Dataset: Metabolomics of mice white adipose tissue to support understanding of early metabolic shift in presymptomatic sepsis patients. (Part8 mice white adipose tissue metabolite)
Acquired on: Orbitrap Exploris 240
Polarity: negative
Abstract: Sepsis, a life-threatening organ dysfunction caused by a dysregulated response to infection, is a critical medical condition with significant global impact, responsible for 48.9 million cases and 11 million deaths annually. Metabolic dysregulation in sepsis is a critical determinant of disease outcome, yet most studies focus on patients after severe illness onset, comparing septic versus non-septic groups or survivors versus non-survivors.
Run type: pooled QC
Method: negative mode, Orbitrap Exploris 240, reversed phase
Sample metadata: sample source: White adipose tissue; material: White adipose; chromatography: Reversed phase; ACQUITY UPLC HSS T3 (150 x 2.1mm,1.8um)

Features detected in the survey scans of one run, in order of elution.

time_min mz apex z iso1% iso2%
8.58 433.128 6.9e4 - - -
8.58 443.083 5.4e4 - - -
8.58 579.059 5.4e4 - - -
8.58 158.939 3.4e4 - - -
8.59 242.887 9.0e4 - - -
8.59 245.887 8.6e4 - - -
8.59 604.792 5.4e4 - - -
8.59 218.952 3.2e4 - - -
8.59 132.923 3.2e4 - - -
8.61 219.863 1.6e5 - - -
8.61 238.937 1.4e5 - - -
8.61 131.952 1.1e5 - - -
8.61 200.859 8.5e4 - - -
8.61 511.793 6.8e4 - - -
8.61 121.904 6.2e4 - - -
8.61 93.909 5.2e4 - - -
8.61 309.153 4.4e4 - - -
8.61 276.874 4.3e4 - - -
8.61 790.695 3.8e4 - - -
8.61 519.778 3.5e4 - - -
8.61 398.887 3.5e4 - - -
8.61 328.891 3.4e4 - - -
8.62 252.916 1.6e5 - - -
8.62 223.901 1.2e5 - - -
8.62 209.923 8.4e4 - - -
8.62 271.929 8.3e4 - - -
8.62 656.715 7.0e4 - - -
8.62 465.787 5.7e4 - - -
8.62 544.818 5.1e4 - - -
8.62 197.902 5.1e4 - - -
8.62 106.944 4.7e4 - - -
8.62 480.811 4.5e4 - - -
8.62 778.711 3.9e4 - - -
8.62 538.826 3.6e4 - - -
8.62 324.846 3.3e4 - - -
8.63 602.793 1.0e5 - - -
8.63 686.752 9.0e4 - - -
8.63 484.790 8.6e4 - - -
8.63 233.155 8.3e4 - - -
8.63 511.828 5.8e4 - - -
8.63 724.703 5.8e4 - - -
8.63 172.909 5.1e4 - - -
8.63 486.786 5.0e4 - - -
8.63 103.920 5.0e4 - - -
8.63 624.754 4.7e4 - - -
8.63 657.749 4.7e4 - - -
8.63 452.923 4.1e4 - - -
8.63 174.951 3.5e4 - - -
8.63 573.790 3.3e4 - - -
8.63 403.850 3.3e4 - - -
8.63 306.908 3.1e4 - - -
8.64 349.836 1.7e5 - - -
8.64 159.916 1.7e5 - - -
8.64 420.841 1.2e5 - - -
8.64 247.902 8.1e4 - - -
8.64 190.888 6.1e4 - - -
8.64 292.869 5.5e4 - - -
8.64 324.908 4.6e4 - - -
8.64 793.690 4.4e4 - - -
8.64 263.867 4.1e4 - - -
8.64 204.897 3.7e4 - - -
8.64 556.720 3.2e4 - - -
8.64 744.784 3.1e4 - - -
8.65 176.910 1.0e5 - - -
8.65 102.934 8.1e4 - - -
8.65 210.867 6.0e4 - - -
8.65 199.887 5.3e4 - - -
8.65 188.888 4.5e4 - - -
8.66 150.876 1.3e5 - - -
8.66 601.762 7.1e4 - - -
8.66 205.014 6.9e4 - - -
8.66 147.939 3.3e4 - - -
8.66 136.984 3.3e4 - - -
8.67 143.935 1.5e5 - - -
8.67 197.890 1.4e5 - - -
8.67 521.774 1.1e5 - - -
8.67 466.816 8.0e4 - - -
8.67 619.767 5.4e4 - - -
8.67 212.921 5.2e4 - - -
8.67 163.978 4.5e4 - - -
8.67 233.890 3.9e4 - - -
8.67 355.849 3.9e4 - - -
8.67 576.862 3.5e4 - - -
8.67 380.922 3.3e4 - - -
8.68 456.861 1.4e5 - - -
8.68 620.764 1.1e5 - - -
8.68 534.781 5.9e4 - - -
8.68 231.871 4.5e4 - - -
8.68 121.923 4.2e4 - - -
8.68 673.742 3.7e4 - - -
8.68 288.936 3.5e4 - - -
8.68 265.877 3.4e4 - - -
8.68 178.904 3.4e4 - - -
8.69 458.161 1.1e5 - - -
8.69 448.132 9.9e4 - - -
8.69 766.696 4.4e4 - - -
8.69 406.862 4.1e4 - - -
8.69 672.780 4.0e4 - - -
8.70 328.904 9.2e4 - - -
8.70 174.865 3.4e4 - - -
8.70 372.900 3.2e4 - - -
8.71 240.872 1.3e5 - - -
8.71 219.951 7.5e4 - - -
8.71 670.780 6.6e4 - - -
8.71 526.851 5.5e4 - - -
8.71 256.868 4.9e4 - - -
8.71 227.901 4.1e4 - - -
8.71 89.941 3.9e4 - - -
8.71 294.880 3.9e4 - - -
8.71 498.785 3.8e4 - - -
8.71 274.960 3.8e4 - - -
8.71 330.827 3.7e4 - - -
8.71 860.678 3.4e4 - - -
8.73 534.805 1.6e5 1 15 -
8.73 335.862 1.5e5 - - -
8.73 129.867 1.4e5 - - -
8.73 378.918 9.5e4 - - -
8.73 216.864 7.0e4 - - -
8.73 160.976 4.3e4 - - -
8.73 436.132 4.2e4 - - -
8.73 223.951 4.0e4 - - -
8.73 357.922 3.9e4 - - -
8.73 320.834 3.4e4 - - -
8.73 314.848 3.3e4 - - -
8.74 443.831 1.1e5 - - -
8.74 180.906 9.8e4 - - -
8.74 170.910 7.7e4 - - -
8.74 622.761 6.2e4 - - -
8.74 384.935 4.3e4 - - -
8.74 126.905 3.3e4 - - -
8.75 159.897 1.3e5 - - -
8.75 505.801 4.8e4 - - -
8.75 669.749 4.5e4 - - -
8.76 142.914 1.9e5 - - -
8.76 119.908 1.9e5 - - -
8.76 186.904 1.3e5 - - -
8.76 114.918 1.2e5 - - -
8.76 99.926 1.2e5 - - -
8.76 134.895 1.0e5 - - -
8.76 98.939 9.3e4 - - -
8.76 163.897 8.8e4 - - -
8.76 529.802 8.3e4 - - -
8.76 281.902 8.1e4 - - -
8.76 145.923 6.6e4 - - -
8.76 260.917 5.3e4 - - -
8.76 338.873 4.6e4 - - -
8.76 184.856 4.4e4 - - -
8.76 276.875 4.3e4 - - -
8.77 412.192 7.9e4 - - -
8.77 241.914 5.8e4 - - -
8.77 402.867 4.7e4 - - -
8.78 559.176 1.9e5 - - -
8.78 570.210 7.7e4 - - -
8.78 561.174 7.4e4 - - -
8.78 297.925 4.2e4 - - -
8.78 130.984 3.6e4 - - -
8.79 725.149 1.9e5 1 43 -
8.79 659.163 1.7e5 - - -
8.79 647.206 1.3e5 - - -
8.79 300.920 9.9e4 - - -
8.79 185.947 8.7e4 - - -
8.80 609.251 1.8e5 - - -
8.80 530.204 1.6e5 - - -
8.80 157.931 1.6e5 - - -
8.80 833.539 1.4e5 - - -
8.80 229.937 1.3e5 - - -
8.80 715.200 1.3e5 - - -
8.80 703.166 1.3e5 - - -
8.80 495.267 1.3e5 - - -
8.80 555.240 1.1e5 - - -
8.80 936.517 1.0e5 - - -
8.80 692.204 9.6e4 - - -
8.80 217.953 9.2e4 - - -
8.80 647.132 8.2e4 - - -
8.80 615.195 7.4e4 - - -
8.80 102.827 6.7e4 - - -
8.80 159.887 4.8e4 - - -
8.81 188.942 2.0e5 - - -
8.81 560.183 1.8e5 - - -
8.81 709.465 1.8e5 - - -
8.81 469.264 1.7e5 1 47 -
8.81 255.929 1.6e5 - - -
8.81 494.228 1.5e5 - - -
8.81 561.232 1.4e5 - - -
8.81 945.523 1.2e5 - - -
8.81 509.236 1.1e5 - - -
8.81 313.165 1.1e5 - - -
8.81 554.196 1.1e5 - - -
8.81 93.957 1.0e5 - - -
8.81 574.145 1.0e5 - - -
8.81 248.922 9.7e4 - - -
8.81 203.074 9.4e4 - - -
8.81 611.155 9.3e4 - - -
8.81 114.329 9.2e4 - - -
8.81 353.200 8.9e4 - - -
8.81 944.518 7.8e4 - - -
8.81 907.569 7.8e4 - - -
8.81 118.993 7.0e4 - - -
8.81 189.940 7.0e4 - - -
8.81 737.148 6.6e4 - - -
